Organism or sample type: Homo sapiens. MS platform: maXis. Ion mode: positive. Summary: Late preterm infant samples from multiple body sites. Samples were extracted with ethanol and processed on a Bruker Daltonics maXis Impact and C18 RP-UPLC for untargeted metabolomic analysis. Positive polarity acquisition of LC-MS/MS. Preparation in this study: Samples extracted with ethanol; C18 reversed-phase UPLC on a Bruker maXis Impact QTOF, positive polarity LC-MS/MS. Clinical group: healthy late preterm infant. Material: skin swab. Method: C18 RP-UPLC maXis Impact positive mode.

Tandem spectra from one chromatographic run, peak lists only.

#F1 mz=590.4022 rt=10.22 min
262.134(2%) 290.152(2%) 365.147(2%) 559.026(4%) 590.404(100%)

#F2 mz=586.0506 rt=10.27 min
117.094(17%) 174.072(16%) 351.228(16%) 371.247(15%) 389.255(23%)
409.270(33%) 438.289(32%) 447.294(26%) 467.314(18%) 467.806(17%)
496.334(19%) 558.019(100%) 559.021(20%) 586.050(30%)

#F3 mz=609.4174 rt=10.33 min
608.747(13%) 609.074(15%) 609.412(100%) 609.749(89%)

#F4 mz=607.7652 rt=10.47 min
154.056(45%) 155.079(63%) 174.072(58%) 203.094(100%) 204.090(48%)
205.093(42%) 232.115(72%) 249.068(49%) 389.254(59%) 438.286(74%)
447.298(77%) 467.309(54%) 505.337(45%) 605.418(45%)

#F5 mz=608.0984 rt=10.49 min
117.089(81%) 155.079(75%) 174.074(76%) 194.110(57%) 203.094(91%)
261.138(55%) 380.247(50%) 389.256(100%) 438.292(64%) 448.300(60%)

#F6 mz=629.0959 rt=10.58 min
204.093(2%) 268.876(2%) 307.113(2%) 371.244(2%) 389.258(2%)
409.771(2%) 438.282(3%) 447.292(3%) 467.309(2%) 467.813(2%)
505.346(3%) 563.377(2%) 621.424(3%) 629.096(100%)

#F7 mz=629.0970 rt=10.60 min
117.091(3%) 155.079(2%) 215.149(1%) 232.118(2%) 351.221(1%)
380.243(1%) 389.256(2%) 409.267(1%) 447.294(2%) 496.335(3%)
505.340(1%) 563.382(3%) 621.425(4%) 629.097(100%)

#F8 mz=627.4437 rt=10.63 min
186.126(4%) 232.116(4%) 351.228(4%) 380.246(4%) 389.257(4%)
409.270(4%) 447.294(5%) 505.339(4%) 542.013(8%) 560.029(5%)
563.382(6%) 621.423(4%) 624.037(100%) 625.043(20%)

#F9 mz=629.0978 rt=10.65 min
117.092(2%) 174.070(2%) 286.884(2%) 380.250(2%) 389.254(3%)
409.273(3%) 438.287(2%) 447.300(2%) 448.299(2%) 496.334(2%)
505.334(3%) 563.381(2%) 621.419(4%) 629.097(100%)

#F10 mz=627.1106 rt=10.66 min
117.091(3%) 174.074(5%) 232.114(5%) 389.255(7%) 447.293(8%)
479.996(4%) 505.337(4%) 541.007(4%) 542.010(11%) 563.380(5%)
621.424(4%) 623.033(10%) 624.036(100%) 625.037(14%)

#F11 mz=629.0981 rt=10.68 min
99.082(1%) 117.093(2%) 157.104(1%) 203.093(2%) 232.120(1%)
286.883(1%) 351.228(2%) 389.256(2%) 409.771(1%) 447.294(3%)
496.326(1%) 505.336(2%) 621.422(3%) 629.096(100%)

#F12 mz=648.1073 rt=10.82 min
117.091(4%) 232.116(2%) 233.173(2%) 337.108(26%) 338.108(3%)
342.224(3%) 389.253(2%) 438.287(3%) 447.299(4%) 467.819(2%)
505.334(2%) 525.352(3%) 621.426(3%) 648.110(100%)
